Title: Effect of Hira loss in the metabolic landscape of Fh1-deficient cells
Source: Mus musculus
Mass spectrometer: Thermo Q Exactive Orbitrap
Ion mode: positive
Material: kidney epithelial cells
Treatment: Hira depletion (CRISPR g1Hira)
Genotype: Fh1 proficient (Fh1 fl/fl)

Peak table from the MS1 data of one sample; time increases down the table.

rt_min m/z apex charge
8.80 702.266 3.6e5 -
8.80 128.082 3.3e5 -
8.81 447.159 1.2e6 1
8.81 162.076 6.9e5 -
8.83 491.179 2.3e6 1
8.83 104.107 1.2e6 -
8.83 468.141 4.3e5 -
8.83 537.165 3.9e5 -
8.83 193.133 3.3e5 -
8.83 353.206 3.2e5 -
8.85 147.076 4.4e5 -
8.85 140.011 4.4e5 -
8.85 241.129 3.8e5 -
8.85 86.096 3.5e5 -
8.85 130.050 2.8e5 -
8.87 88.076 1.3e6 -
8.87 570.178 4.9e5 -
8.89 260.171 1.0e6 -
8.91 144.982 2.6e6 -
8.91 194.117 2.1e6 -
8.91 86.060 2.0e6 -
8.91 402.143 1.2e6 -
8.91 146.980 1.2e6 -
8.91 146.081 1.1e6 -
8.91 149.023 9.0e5 -
8.91 684.201 5.1e5 -
8.91 125.107 5.0e5 -
8.91 265.166 4.6e5 -
8.91 310.113 4.1e5 -
8.91 336.180 3.7e5 -
8.91 258.152 3.6e5 -
8.91 155.081 3.2e5 -
8.93 336.087 1.6e6 -
8.93 98.983 8.6e5 -
8.93 196.064 7.3e5 -
8.93 114.055 6.8e5 -
8.93 245.080 5.8e5 -
8.95 247.140 4.4e5 -
8.95 97.040 4.1e5 -
8.99 253.032 6.2e5 -
9.01 143.048 1.7e6 -
9.01 132.058 1.1e6 -
9.01 127.021 7.5e5 -
9.01 148.004 7.0e5 -
9.01 465.098 4.9e5 -
9.03 134.077 1.1e6 -
9.03 472.265 1.0e6 -
9.03 132.037 1.0e6 -
9.03 416.055 6.6e5 -
9.04 215.069 2.6e6 -
9.04 132.060 2.0e6 -
9.04 376.051 6.5e5 -
9.04 258.063 5.4e5 -
9.04 127.019 4.4e5 -
9.04 259.099 2.2e5 -
9.06 131.082 2.1e6 -
9.06 132.094 1.9e6 -
9.06 325.153 1.4e6 -
9.06 87.079 1.4e6 -
9.06 102.074 1.2e6 -
9.06 126.102 3.4e5 -
9.08 115.050 9.7e5 -
9.08 279.159 8.0e5 -
9.08 258.157 7.3e5 -
9.08 125.090 5.5e5 -
9.10 72.055 1.1e6 -
9.10 332.146 9.2e5 -
9.10 258.152 6.0e5 -
9.10 91.052 3.6e5 -
9.10 578.415 3.6e5 -
9.12 258.067 3.9e5 -
9.12 554.251 2.9e5 -
9.14 600.266 1.8e6 -
9.14 418.052 3.6e5 -
9.18 98.983 1.6e6 -
9.18 261.117 1.5e6 -
9.18 164.091 3.7e5 -
9.20 258.132 2.2e6 -
9.20 646.281 1.6e6 -
9.20 440.060 1.4e6 -
9.20 71.071 3.7e5 -
9.20 493.153 2.8e5 -
9.22 523.198 1.2e6 -
9.22 90.058 6.0e5 -
9.24 86.095 7.9e5 -
9.24 296.065 7.5e5 -
9.24 88.112 5.8e5 -
9.26 336.087 2.7e6 -
9.26 71.072 1.1e6 -
9.26 748.281 7.8e5 -
9.28 386.168 1.1e6 -
9.28 702.266 9.1e5 -
9.29 86.096 5.1e5 -
9.29 380.173 4.8e5 -
9.29 451.187 4.0e5 -
9.31 471.191 7.9e5 -
9.31 157.073 5.1e5 -
9.31 140.011 4.6e5 -
9.31 391.284 3.7e5 -
9.33 246.134 3.6e5 -
